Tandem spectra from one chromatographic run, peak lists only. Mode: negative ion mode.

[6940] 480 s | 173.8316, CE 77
• 52.015=202
• 61.988=168
• 136.998=157
• 173.831=1000

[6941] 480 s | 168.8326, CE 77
• 67.048=11
• 145.317=11
• 168.836=1000

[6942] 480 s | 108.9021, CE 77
• 80.992=270
• 82.958=226
• 108.902=1000

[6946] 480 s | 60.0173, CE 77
• 60.017=1000

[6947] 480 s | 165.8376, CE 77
• 50.276=42
• 62.304=47
• 83.994=53
• 159.744=51
• 165.838=1000

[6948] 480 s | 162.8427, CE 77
• 87.027=7
• 104.013=8
• 116.855=8
• 142.849=7
• 162.840=1000

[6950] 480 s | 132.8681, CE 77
• 132.868=1000
• 132.901=70
• 133.052=20

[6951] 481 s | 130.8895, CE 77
• 61.988=198
• 85.066=107
• 87.045=245
• 130.889=1000

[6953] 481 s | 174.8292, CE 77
• 43.762=16
• 54.795=18
• 133.894=18
• 174.828=1000

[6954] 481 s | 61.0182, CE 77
• 61.018=1000

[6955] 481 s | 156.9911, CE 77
• 59.014=1000
• 61.989=35

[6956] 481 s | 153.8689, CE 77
• 48.000=325
• 54.042=30
• 117.007=29
• 153.869=1000

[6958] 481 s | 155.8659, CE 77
• 53.060=43
• 61.989=1000
• 155.866=866

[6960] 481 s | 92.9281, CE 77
• 46.488=309
• 74.440=339
• 86.348=305
• 92.928=1000

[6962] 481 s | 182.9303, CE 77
• 50.046=129
• 50.991=130
• 61.989=1000
• 105.972=134
• 120.011=112
• 158.172=130
• 182.930=334

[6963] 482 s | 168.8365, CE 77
• 48.443=23
• 51.756=23
• 59.115=21
• 67.274=23
• 69.017=24
• 93.145=23
• 99.893=26
• 168.837=1000

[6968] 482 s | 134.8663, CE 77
• 85.038=14
• 88.899=19
• 92.025=20
• 104.073=14
• 134.866=1000

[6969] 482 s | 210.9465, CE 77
• 59.977=913
• 70.834=1000

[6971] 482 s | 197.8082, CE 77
• 51.673=677
• 54.407=694
• 60.612=693
• 62.502=667
• 64.950=700
• 65.535=608
• 68.478=717
• 70.579=646
• 104.356=674
• 151.141=668
• 179.985=1000

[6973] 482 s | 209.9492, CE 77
• 165.890=1000
• 179.304=803

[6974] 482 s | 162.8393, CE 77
• 61.988=1000
• 86.390=211
• 117.316=161
• 124.605=144
• 149.048=164

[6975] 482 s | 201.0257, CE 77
• 59.014=1000
• 157.036=57
• 201.026=40

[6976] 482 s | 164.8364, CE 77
• 60.845=856
• 93.035=753
• 96.693=781
• 100.610=831
• 115.066=1000
• 133.871=721
• 138.508=804

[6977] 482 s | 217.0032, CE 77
• 59.014=1000
• 174.993=306
• 217.001=40

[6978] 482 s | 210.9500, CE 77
• 62.659=1000
• 67.373=893
• 83.418=888
• 89.586=854
• 101.046=986
• 103.643=789
• 131.713=977
• 207.225=946

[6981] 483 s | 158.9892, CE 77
• 59.014=1000
• 61.018=42

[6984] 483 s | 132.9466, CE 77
• 40.656=196
• 40.673=183
• 59.014=1000
• 78.658=208

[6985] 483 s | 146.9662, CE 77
• 44.038=918
• 62.231=987
• 94.079=1000

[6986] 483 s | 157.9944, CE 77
• 53.567=51
• 59.014=1000
• 60.017=917
• 72.679=55
• 83.612=58
• 88.129=47
• 116.919=53

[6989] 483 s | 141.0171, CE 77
• 59.014=1000

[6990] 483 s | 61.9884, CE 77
• 45.994=67
• 46.014=5
• 61.988=1000

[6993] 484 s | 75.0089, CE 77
• 50.987=70
• 75.009=1000

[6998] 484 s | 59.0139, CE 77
• 51.571=203
• 59.014=1000

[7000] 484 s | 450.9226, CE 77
• 59.014=1000
• 156.991=443

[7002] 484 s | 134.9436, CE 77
• 51.791=415
• 59.014=1000
• 61.495=392
• 66.694=403
• 78.528=472
• 110.159=481

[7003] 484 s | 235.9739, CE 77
• 59.014=1000
• 83.057=81
• 94.325=80
• 135.230=82
• 144.526=82

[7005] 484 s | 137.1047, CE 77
• 93.035=75
• 127.968=54
• 137.105=1000

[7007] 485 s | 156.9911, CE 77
• 59.014=1000

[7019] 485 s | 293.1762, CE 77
• 94.918=93
• 159.203=124
• 220.146=597
• 221.155=1000
• 233.073=112
• 236.106=500
• 276.776=97

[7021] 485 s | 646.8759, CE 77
• 72.295=47
• 78.154=55
• 93.564=49
• 108.109=46
• 115.729=73
• 156.991=1000
• 186.466=48
• 533.917=59

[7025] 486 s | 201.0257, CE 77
• 59.014=1000
• 157.036=87
• 201.026=93

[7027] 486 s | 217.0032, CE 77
• 59.014=1000
• 119.017=35
• 174.993=233
• 217.002=63

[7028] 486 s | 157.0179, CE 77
• 59.014=1000

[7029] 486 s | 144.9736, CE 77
• 157.765=1000
• 165.314=859
• 488.801=968

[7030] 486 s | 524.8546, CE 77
• 59.014=464
• 72.103=182
• 94.074=215
• 132.946=1000
• 218.156=217

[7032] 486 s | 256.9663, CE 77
• 50.890=75
• 55.504=71
• 56.456=78
• 59.014=1000
• 69.295=73
• 83.727=86
• 95.558=75
• 134.642=75
• 145.885=80
• 164.457=76
• 176.753=75
• 186.455=73

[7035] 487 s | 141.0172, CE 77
• 59.014=1000

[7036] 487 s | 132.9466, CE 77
• 58.055=170
• 59.014=1000
• 94.898=198

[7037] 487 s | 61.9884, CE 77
• 45.994=72
• 61.989=1000

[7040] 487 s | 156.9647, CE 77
• 59.014=1000

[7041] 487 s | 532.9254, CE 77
• 59.014=1000
• 66.074=160
• 79.987=168
• 141.017=651
• 232.916=192

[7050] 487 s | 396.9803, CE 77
• 59.014=1000
• 86.186=211
• 108.252=206
• 112.000=252
• 201.026=977

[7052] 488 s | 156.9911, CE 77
• 59.014=1000

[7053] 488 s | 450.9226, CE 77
• 59.014=1000
• 156.991=292

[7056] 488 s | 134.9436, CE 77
• 41.031=356
• 59.014=1000

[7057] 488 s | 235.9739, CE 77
• 54.276=64
• 56.500=72
• 57.995=72
• 59.014=1000
• 123.257=75
• 202.727=64

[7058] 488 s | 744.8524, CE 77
• 91.127=110
• 92.776=137
• 103.451=149
• 110.361=121
• 114.359=133
• 115.835=132
• 122.747=120
• 156.991=1000
• 279.487=129
• 294.399=133

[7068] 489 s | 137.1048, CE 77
• 70.097=65
• 93.035=100
• 137.105=1000

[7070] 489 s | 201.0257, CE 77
• 59.014=1000
• 157.036=65
• 201.026=67

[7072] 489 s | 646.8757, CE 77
• 156.991=1000
• 639.922=109

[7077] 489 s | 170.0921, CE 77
• 42.971=243
• 72.009=287
• 153.066=1000
• 170.094=315

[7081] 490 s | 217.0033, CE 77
• 59.014=1000
• 174.993=242
• 217.003=56

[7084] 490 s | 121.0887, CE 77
• 57.995=99
• 117.029=103
• 121.089=1000

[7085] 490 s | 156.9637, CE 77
• 59.014=1000

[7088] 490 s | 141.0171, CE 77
• 59.014=1000

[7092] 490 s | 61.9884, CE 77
• 45.994=75
• 61.988=1000

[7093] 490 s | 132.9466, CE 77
• 59.014=1000
• 65.015=521
• 80.927=636

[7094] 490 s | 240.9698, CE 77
• 59.014=1000
• 73.057=112
• 75.356=119

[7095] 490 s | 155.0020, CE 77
• 40.331=917
• 52.845=859
• 63.848=856
• 73.345=954
• 88.162=1000
• 94.904=876
• 121.547=800
• 143.018=949

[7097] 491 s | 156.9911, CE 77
• 59.014=1000

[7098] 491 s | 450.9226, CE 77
• 59.014=1000
• 62.038=107
• 156.991=385
• 159.117=109

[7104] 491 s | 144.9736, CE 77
• 44.998=1000
• 59.014=692
• 84.106=467
• 130.148=475

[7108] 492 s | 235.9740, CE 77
• 59.014=1000
• 71.100=68
• 87.866=65
• 100.115=72
• 112.973=63

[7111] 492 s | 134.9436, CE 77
• 45.092=779
• 82.323=799
• 85.387=1000
• 121.871=696
• 126.562=850

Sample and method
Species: Escherichia coli
Instrument: Thermo Orbitrap Exploris 240
Strain: clinical isolate
Dose: 4x MIC
Material: bacterial cell pellet
Time: 2 h
Title: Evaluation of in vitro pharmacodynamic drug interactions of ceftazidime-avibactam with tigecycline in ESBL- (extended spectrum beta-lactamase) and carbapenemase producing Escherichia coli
